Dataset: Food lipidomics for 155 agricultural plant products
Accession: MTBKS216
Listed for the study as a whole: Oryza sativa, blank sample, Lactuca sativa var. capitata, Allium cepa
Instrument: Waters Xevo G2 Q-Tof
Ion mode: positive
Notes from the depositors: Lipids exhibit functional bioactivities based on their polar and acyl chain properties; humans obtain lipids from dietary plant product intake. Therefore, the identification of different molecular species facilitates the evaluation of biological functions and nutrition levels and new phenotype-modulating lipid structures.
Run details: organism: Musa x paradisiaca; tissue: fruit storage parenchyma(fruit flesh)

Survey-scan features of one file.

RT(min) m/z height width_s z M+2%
6.95 887.7520 6.8e2 4 - -
6.95 392.2886 5.7e2 7 - -
6.95 870.7208 3.0e2 3 - -
6.95 780.5544 3.0e2 4 - -
6.95 927.7796 2.8e2 4 - -
6.95 338.3407 8.0e2 2 - -
6.95 898.7309 7.1e2 2 - -
6.95 758.5761 6.2e2 3 - -
6.95 167.0331 4.0e2 4 - -
6.95 714.5268 3.9e2 3 - -
6.96 884.7304 5.7e2 2 - -
6.96 1450.9673 3.0e2 1 - -
6.96 838.7011 4.1e2 3 - -
6.96 151.1239 3.8e2 1 - -
6.97 846.2780 1.1e3 1 - -
6.97 890.7705 3.3e2 4 - -
6.97 139.1197 3.0e2 2 - -
6.97 880.7458 5.0e2 1 - -
6.97 912.7633 4.0e2 4 - -
6.97 803.6863 3.5e2 3 - -
6.98 735.6580 8.2e2 2 - -
6.98 848.3196 5.3e2 2 - -
6.98 876.7248 3.9e2 2 - -
6.98 854.7183 3.7e2 2 - -
6.99 775.7010 2.8e2 2 - -
6.99 759.5825 2.7e2 7 - -
6.99 128.1076 6.1e2 3 - -
6.99 692.5032 3.0e2 2 - -
7.00 1468.0268 9.5e2 6 1 22
7.00 763.6738 6.3e2 2 - -
7.00 219.1751 3.6e2 4 - -
7.00 880.7217 2.9e2 2 - -
7.00 898.7397 6.1e2 2 - -
7.00 723.7022 5.0e2 2 - -
7.00 839.6691 3.9e2 2 - -
7.00 804.7097 3.3e2 4 - -
7.00 575.4987 3.1e2 2 - -
7.00 856.6872 2.9e2 2 - -
7.00 735.6803 4.7e2 2 - -
7.00 207.1624 3.6e2 2 - -
7.00 814.6863 3.4e2 4 - -
7.00 881.7634 3.4e2 2 - -
7.00 929.7968 2.9e2 2 - -
7.01 690.5022 8.7e2 6 - -
7.01 898.7260 4.8e2 2 - -
7.01 886.7548 4.5e2 3 - -
7.01 279.1623 3.9e2 1 - -
7.01 724.7173 4.6e2 1 - -
7.01 789.6685 3.9e2 1 - -
7.01 880.7363 3.7e2 2 - -
7.01 715.5123 3.6e2 1 - -
7.01 183.1513 2.9e2 3 - -
7.02 139.1201 6.9e2 2 - -
7.02 680.6927 5.0e2 2 - -
7.02 788.6553 4.8e2 3 - -
7.02 840.6957 4.5e2 3 - -
7.02 854.7013 3.8e2 4 - -
7.02 789.6946 3.2e2 2 - -
7.02 727.6327 8.4e2 3 - -
7.02 209.0805 3.7e2 2 - -
7.03 839.7207 6.6e2 1 - -
7.03 111.0916 3.5e2 3 - -
7.03 736.6681 3.3e2 3 - -
7.04 727.6077 7.1e2 3 - -
7.04 716.5253 5.4e2 4 - -
7.04 241.2073 3.9e2 2 - -
7.04 750.7020 3.6e2 4 - -
7.04 279.1570 7.3e2 2 - -
7.04 792.7166 5.3e2 3 - -
7.04 714.5145 3.5e2 8 - -
7.04 207.1590 3.4e2 1 - -
7.04 712.6495 3.1e2 1 - -
7.04 1470.0140 2.9e2 3 - -
7.04 743.6041 3.6e2 2 - -
7.04 846.3300 3.3e2 1 - -
7.05 886.7397 4.7e2 2 - -
7.05 892.7393 3.9e2 2 1 -
7.05 899.7190 3.4e2 4 - -
7.05 713.6411 3.1e2 1 - -
7.05 427.3784 6.8e2 3 - -
7.05 907.7127 4.3e2 2 - -
7.05 128.1018 3.7e2 2 - -
7.05 756.5665 3.6e2 2 - -
7.05 724.7138 3.5e2 3 - -
7.05 853.6875 3.2e2 2 - -
7.05 1449.9836 2.8e2 3 - -
7.06 906.7311 7.7e2 3 - -
7.06 714.5042 4.6e2 2 - -
7.06 913.7686 3.4e2 2 - -
7.07 548.5390 1.0e3 1 - -
7.07 1467.0384 7.2e2 3 - -
7.07 866.7281 7.1e2 3 1 -
7.07 912.7810 3.2e2 1 - -
7.07 1469.0508 4.1e2 2 - -
7.08 884.6971 1.1e3 2 - -
7.08 427.3739 8.8e2 1 - -
7.08 758.5650 5.2e2 4 - -
7.08 125.1053 3.5e2 2 - -
7.08 907.7361 4.4e2 2 - -
7.08 167.0308 3.9e2 4 - -
7.08 167.0365 5.9e2 3 - -
7.08 866.7100 5.6e2 2 - -
7.08 905.7500 5.1e2 4 - -
7.08 1011.8216 4.4e2 2 - -
7.08 301.2151 3.5e2 2 - -
7.08 1015.7818 3.0e2 3 - -
7.08 892.7509 2.9e2 4 - -
7.09 690.4984 4.7e2 2 - -
7.09 757.5686 2.8e2 4 - -
7.09 898.7481 8.7e2 3 1 -
7.09 872.7245 6.0e2 2 - -
7.09 886.7070 4.5e2 1 - -
7.10 125.1098 4.8e2 2 - -
7.10 888.7817 4.5e2 3 - -
7.10 723.6607 4.2e2 3 - -
7.10 151.1244 4.1e2 5 - -
7.10 813.6601 6.9e2 5 - -
7.10 889.7671 5.0e2 2 - -
7.11 695.4518 7.0e2 2 - -
7.11 183.1478 6.7e2 1 - -
7.11 1466.9803 5.9e2 3 - -
7.11 171.1476 5.8e2 1 - -
7.11 301.2187 5.1e2 2 - -
7.11 855.6886 3.6e2 2 - -
7.11 814.6459 3.0e2 2 - -
7.11 756.5544 4.5e2 8 - -
7.11 199.1704 3.9e2 2 - -
7.11 155.1209 3.6e2 2 - -
7.11 856.7522 3.5e2 1 - -
7.11 853.7015 2.9e2 3 - -
7.11 758.5726 1.1e3 2 - -
7.11 815.7078 7.5e2 2 1 38
7.11 717.6804 7.2e2 5 1 -
7.11 759.5668 6.3e2 3 - -
7.12 169.1345 8.1e2 4 - -
7.12 854.6950 4.2e2 2 - -
7.12 756.5403 4.0e2 4 - -
7.12 831.7079 7.2e2 2 - -
7.12 862.7363 3.9e2 2 - -
7.13 859.7240 3.0e2 1 - -
7.13 807.5317 6.5e2 2 - -
7.13 830.7067 5.5e2 3 - -
7.13 859.5465 5.3e2 4 - -
7.13 128.1097 4.8e2 4 - -
7.13 856.7389 4.2e2 2 - -
7.13 769.6567 3.9e2 3 - -
7.13 749.6415 3.9e2 2 - -
7.13 751.6539 3.4e2 4 - -
7.13 125.1044 3.3e2 1 - -
7.14 183.1476 4.7e2 2 - -
7.14 829.7074 4.2e2 5 - -
7.14 795.6371 2.8e2 2 - -
7.14 750.6305 7.6e2 4 - -
7.14 859.5315 5.5e2 3 - -
7.14 686.6404 3.5e2 2 - -
7.14 718.5289 3.3e2 2 - -
7.15 919.7584 7.7e2 5 1 -
7.15 209.0799 6.6e2 4 - -
7.15 768.6691 6.4e2 5 - -
7.15 830.7194 5.2e2 7 - -
7.15 427.3808 4.8e2 4 - -
7.15 714.5138 3.2e2 2 - -
7.15 1021.8280 3.0e2 4 - -
7.15 716.6874 6.8e2 5 - -
7.15 692.5385 4.5e2 3 - -
7.15 1036.8108 3.5e2 2 - -
7.15 806.5589 3.2e2 3 - -
7.16 171.1485 1.0e3 4 - -
7.16 893.7326 7.7e2 6 - -
7.16 1007.8174 5.6e2 4 - -
7.16 1006.8241 5.4e2 5 - -
7.16 863.7684 3.6e2 4 - -
7.16 338.3422 3.5e2 6 - -
7.16 301.2175 3.3e2 4 - -
7.17 427.3765 6.8e2 5 1 -
7.17 905.7630 4.2e2 6 - -
7.17 752.6392 3.1e2 5 - -
7.18 904.7427 7.7e2 5 - -
7.18 905.7347 4.6e2 6 - -
7.18 158.1528 4.6e2 3 - -
7.18 964.7455 3.6e2 3 - -
7.18 790.6788 3.4e2 4 - -
7.18 156.1364 2.8e2 5 - -
7.19 895.6774 1.1e3 5 1 19
7.19 918.7551 9.5e2 5 - -
7.20 183.1418 3.4e2 4 - -
7.20 894.7302 2.9e2 5 - -
7.21 139.1223 7.4e2 3 - -
7.21 749.6763 3.7e2 4 1 -
7.21 757.5711 3.1e2 2 - -
7.21 188.9535 7.4e2 1 - -
7.21 788.6635 6.6e2 1 - -
7.21 188.9645 6.0e2 3 - -
7.21 690.5119 5.8e2 3 - -
7.21 149.9264 4.6e2 3 - -
7.21 899.7204 3.9e2 3 - -
7.22 748.6837 1.0e3 5 - -
7.22 142.1206 6.3e2 1 - -
7.22 759.5754 3.4e2 1 - -
7.22 575.5003 2.8e2 2 - -
